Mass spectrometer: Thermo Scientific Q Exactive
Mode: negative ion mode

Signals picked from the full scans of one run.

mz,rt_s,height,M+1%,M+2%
130.041,62,1.7e5,-,-
112.014,63,1.4e5,-,-
114.936,64,8.2e4,-,-
130.095,67,4.8e4,-,-
112.015,68,3.6e4,-,-
116.035,68,1.4e5,-,-
112.090,71,7.7e4,-,-
95.010,71,6.6e4,-,-
88.998,71,5.8e4,-,-
115.110,71,3.9e4,-,-
114.936,72,7.6e4,-,-
112.015,72,6.2e4,-,-
115.032,73,3.8e4,-,-
160.954,75,4.2e4,-,-
94.951,76,7.0e4,-,-
117.004,78,4.5e4,-,-
130.135,79,1.0e5,-,-
145.051,79,6.3e4,-,-
89.051,79,6.0e4,-,-
88.998,80,5.7e4,-,-
94.951,80,4.8e4,-,-
112.015,80,4.7e4,-,-
116.032,80,4.4e4,-,-
130.040,81,9.1e4,-,-
114.936,81,6.5e4,-,-
145.051,86,7.0e4,-,-
121.072,86,4.8e4,-,-
136.016,90,6.5e4,-,-
130.040,92,7.8e4,-,-
120.987,92,4.7e4,-,-
145.051,94,5.8e4,-,-
116.035,98,8.1e4,-,-
116.035,101,8.1e4,-,-
136.017,102,6.1e4,-,-
145.051,104,5.0e4,-,-
130.040,104,5.3e4,-,-
88.998,104,4.5e4,-,-
120.987,104,4.1e4,-,-
118.918,107,4.8e4,-,-
136.016,107,4.7e4,-,-
89.051,111,4.0e4,-,-
490.281,112,6.3e4,-,-
130.135,112,4.6e4,-,-
95.010,112,4.1e4,-,-
121.072,112,3.7e4,-,-
98.949,113,1.9e5,-,-
100.946,113,6.4e4,-,-
433.141,114,7.0e4,29,-
105.960,114,3.8e4,-,-
489.278,115,2.1e5,-,-
217.977,115,3.9e4,-,-
473.283,116,1.2e5,31,-
98.956,116,5.7e4,-,-
94.951,116,4.7e4,-,-
116.074,116,3.9e4,-,-
74.024,118,1.3e5,-,-
218.979,118,9.0e4,-,-
187.007,118,5.8e4,-,-
266.151,118,5.5e4,-,-
332.174,118,4.9e4,-,-
417.211,118,4.2e4,-,-
499.150,118,3.8e4,-,-
172.991,119,1.8e5,-,-
136.017,119,5.0e4,-,-
158.987,119,4.9e4,-,-
485.134,119,3.6e4,-,-
95.010,119,3.6e4,-,-
283.111,121,7.1e4,-,-
213.964,122,3.7e4,-,-
243.992,124,6.3e4,-,-
130.135,128,3.5e4,-,-
126.953,130,1.0e5,-,-
207.012,131,4.8e4,-,-
255.088,131,4.0e4,-,-
497.168,131,9.8e4,25,-
249.078,131,3.9e4,-,-
241.073,132,6.9e4,-,-
95.010,132,4.5e4,-,-
121.072,132,3.5e4,-,-
82.954,133,9.5e4,-,-
313.239,133,5.5e4,-,-
84.951,133,4.1e4,-,-
246.008,135,3.8e5,8,-
160.914,135,4.4e4,-,-
367.358,136,7.6e4,26,-
94.951,136,3.6e4,-,-
327.233,137,1.9e5,21,-
337.312,137,3.6e4,-,-
309.280,138,9.1e4,-,-
339.327,138,8.9e4,-,-
87.003,138,3.8e4,-,-
325.311,138,3.7e4,-,-
297.280,138,9.8e4,-,-
284.422,138,9.6e4,-,-
305.249,138,4.0e4,-,-
116.074,139,5.9e4,-,-
307.264,139,3.7e4,-,-
567.536,140,2.3e5,46,-
329.270,140,1.4e5,-,-
74.024,140,1.4e5,-,-
